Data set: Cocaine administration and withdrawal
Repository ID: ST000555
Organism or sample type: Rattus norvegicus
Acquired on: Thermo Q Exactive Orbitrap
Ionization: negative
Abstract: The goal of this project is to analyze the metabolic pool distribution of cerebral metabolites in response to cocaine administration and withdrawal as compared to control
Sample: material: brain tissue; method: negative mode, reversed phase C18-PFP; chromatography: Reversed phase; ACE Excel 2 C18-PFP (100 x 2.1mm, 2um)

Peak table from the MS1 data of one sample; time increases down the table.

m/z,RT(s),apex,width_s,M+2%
550.5,342,5.7e3,4,-
932.4,342,1.6e4,5,-
580.1,342,1.1e4,4,-
984.8,342,1.1e4,4,-
964.7,342,1.1e4,6,-
807.0,342,1.1e4,5,-
818.9,342,9.5e3,7,-
784.6,342,9.1e3,15,-
950.7,342,7.8e3,6,-
665.2,342,7.4e3,3,-
866.2,342,7.1e3,3,-
736.3,342,6.8e3,2,-
959.2,343,2.1e4,8,-
593.9,343,1.6e4,4,-
745.4,343,1.2e4,3,-
945.8,343,1.1e4,4,-
954.0,343,1.1e4,5,-
585.4,343,8.5e3,5,-
940.4,343,8.0e3,7,-
825.4,343,7.8e3,4,-
161.0,343,7.2e3,5,-
937.3,343,6.0e3,8,-
267.3,343,5.9e3,6,-
682.3,343,5.7e3,3,-
795.9,343,3.6e4,6,-
854.1,343,2.8e4,12,-
881.5,343,2.7e4,6,-
251.1,343,1.8e4,6,-
982.9,343,8.8e3,4,-
709.5,343,8.7e3,4,-
748.5,343,8.5e3,7,-
653.5,343,7.6e3,8,-
921.3,343,7.3e3,4,-
357.2,343,7.1e3,5,-
827.6,343,6.4e3,6,-
522.5,343,5.9e3,8,-
335.4,343,1.5e4,4,-
955.9,343,1.4e4,4,-
735.2,343,1.3e4,5,-
918.3,343,1.2e4,11,-
919.2,343,1.2e4,2,-
781.2,343,1.0e4,1,-
943.7,343,1.0e4,3,-
746.5,343,9.9e3,10,-
977.3,343,9.7e3,3,-
668.9,343,9.6e3,6,-
927.2,343,9.1e3,3,-
245.2,343,8.8e3,3,-
823.8,343,8.7e3,3,-
843.4,343,8.2e3,3,-
741.6,343,7.5e3,9,-
765.8,343,6.3e3,8,-
534.5,344,3.8e4,14,-
829.1,344,1.1e4,3,-
544.0,344,1.0e4,3,-
356.4,344,8.5e3,4,-
865.5,344,8.5e3,9,-
993.5,344,8.2e3,4,-
829.8,344,8.2e3,3,-
527.3,344,5.7e3,6,-
584.0,344,3.4e4,3,21
543.3,344,1.2e4,3,-
669.3,344,1.1e4,3,-
629.3,344,8.7e3,8,-
814.4,344,7.6e3,2,-
558.2,344,7.2e3,2,-
929.7,344,6.9e3,3,-
886.4,345,2.8e4,8,-
979.4,345,2.7e4,3,-
774.4,345,1.1e4,5,-
393.6,345,1.1e4,7,-
520.6,345,7.2e3,8,-
755.9,345,6.4e3,7,-
358.3,345,6.3e3,4,-
343.2,345,6.3e3,5,-
965.1,345,2.0e4,8,-
667.6,345,1.5e4,6,-
914.3,345,1.4e4,4,-
575.5,345,1.2e4,2,-
607.2,345,1.0e4,2,-
399.1,345,9.5e3,2,-
642.7,345,9.1e3,5,-
397.7,345,8.1e3,3,-
868.2,345,6.5e3,3,-
698.9,345,6.2e3,4,-
901.3,346,2.7e4,3,-
392.4,346,2.0e4,9,-
956.3,346,1.9e4,10,-
603.5,346,1.9e4,3,-
884.5,346,1.6e4,3,-
666.9,346,1.5e4,2,-
960.2,346,1.5e4,9,-
818.0,346,1.4e4,6,-
978.0,346,1.3e4,6,-
819.3,346,1.1e4,5,-
87.0,346,9.2e3,10,-
806.3,346,8.9e3,8,-
655.5,346,7.8e3,3,-
764.6,346,7.1e3,12,-
367.5,346,7.0e3,3,-
349.0,346,6.3e3,2,-
996.7,346,5.9e3,3,-
496.4,346,2.3e4,1,-
379.4,346,1.7e4,4,-
620.3,346,1.3e4,3,-
684.6,346,1.1e4,4,-
657.8,346,1.0e4,2,-
806.0,346,1.0e4,4,-
734.7,346,9.5e3,5,-
951.8,346,9.0e3,3,-
398.1,346,8.2e3,5,-
500.5,346,7.2e3,6,-
844.9,346,7.2e3,4,-
792.3,346,6.7e3,3,-
151.1,346,6.2e3,6,-
922.1,346,6.1e3,3,-
685.6,346,2.1e4,13,-
351.3,346,1.6e4,4,-
911.1,346,1.6e4,4,-
394.7,346,1.5e4,3,-
836.8,346,1.3e4,5,-
917.8,346,1.2e4,2,-
807.3,346,1.2e4,6,-
693.9,346,1.1e4,4,-
323.4,346,1.1e4,6,-
601.8,346,8.3e3,5,-
711.6,346,8.3e3,3,-
843.6,346,7.2e3,2,-
794.3,346,6.9e3,3,-
197.1,346,6.4e3,8,-
983.2,346,5.9e3,3,-
898.1,347,2.5e4,9,-
663.8,347,1.8e4,2,-
826.5,347,1.7e4,3,-
908.9,347,1.3e4,2,-
730.7,347,1.1e4,10,-
492.5,347,1.1e4,3,-
949.8,347,9.5e3,6,-
706.8,347,8.9e3,7,-
986.3,347,8.7e3,5,-
934.7,347,8.6e3,5,-
618.7,347,8.5e3,3,-
750.6,347,8.2e3,7,-
990.6,347,8.1e3,5,-
437.4,347,7.0e3,4,-
682.4,347,7.0e3,3,-
589.5,347,6.9e3,3,-
907.5,347,6.4e3,2,-
535.6,347,3.4e4,7,-
239.2,347,1.9e4,2,-
173.0,347,1.7e4,5,-
791.4,347,1.6e4,5,-
691.4,347,1.3e4,3,-
356.9,347,1.3e4,3,-
852.5,347,1.1e4,6,-
827.1,347,1.0e4,4,-
921.5,347,1.0e4,2,-
968.1,347,8.6e3,3,-
420.3,347,8.2e3,3,-
967.1,347,7.7e3,4,-
550.5,347,7.2e3,9,-
752.8,347,5.9e3,4,-
859.6,348,3.5e4,7,-
501.4,348,1.8e4,4,-
406.5,348,1.6e4,3,-
853.6,348,1.3e4,3,-
985.8,348,1.3e4,13,-
994.9,348,9.5e3,11,-
669.7,348,9.1e3,6,-
251.3,348,8.5e3,2,-
493.4,348,8.1e3,5,-
602.7,348,7.7e3,4,-
372.7,348,7.5e3,2,-
804.0,348,7.0e3,3,-
433.3,348,6.9e3,3,-
735.5,348,6.7e3,9,-
964.2,348,1.1e4,2,-
700.9,348,1.0e4,2,-
827.7,348,9.1e3,6,-
868.6,348,7.2e3,5,-
845.6,348,6.6e3,5,-
459.5,349,3.8e4,5,-
958.6,349,2.4e4,3,-
730.1,349,2.2e4,3,-
960.6,349,1.6e4,3,-
925.4,349,1.2e4,13,-
250.5,349,1.0e4,2,-
992.0,349,7.4e3,7,-
922.6,349,6.6e3,3,-
878.4,349,2.5e4,15,-
936.4,349,1.3e4,5,-
529.2,349,9.0e3,2,-
668.6,349,7.3e3,3,-
794.7,349,5.9e3,3,-
643.9,349,9.8e3,8,-
719.4,349,8.7e3,3,-
703.7,349,7.1e3,11,-
838.5,349,7.0e3,8,-
757.5,349,5.6e3,4,-
383.1,350,2.4e4,4,-
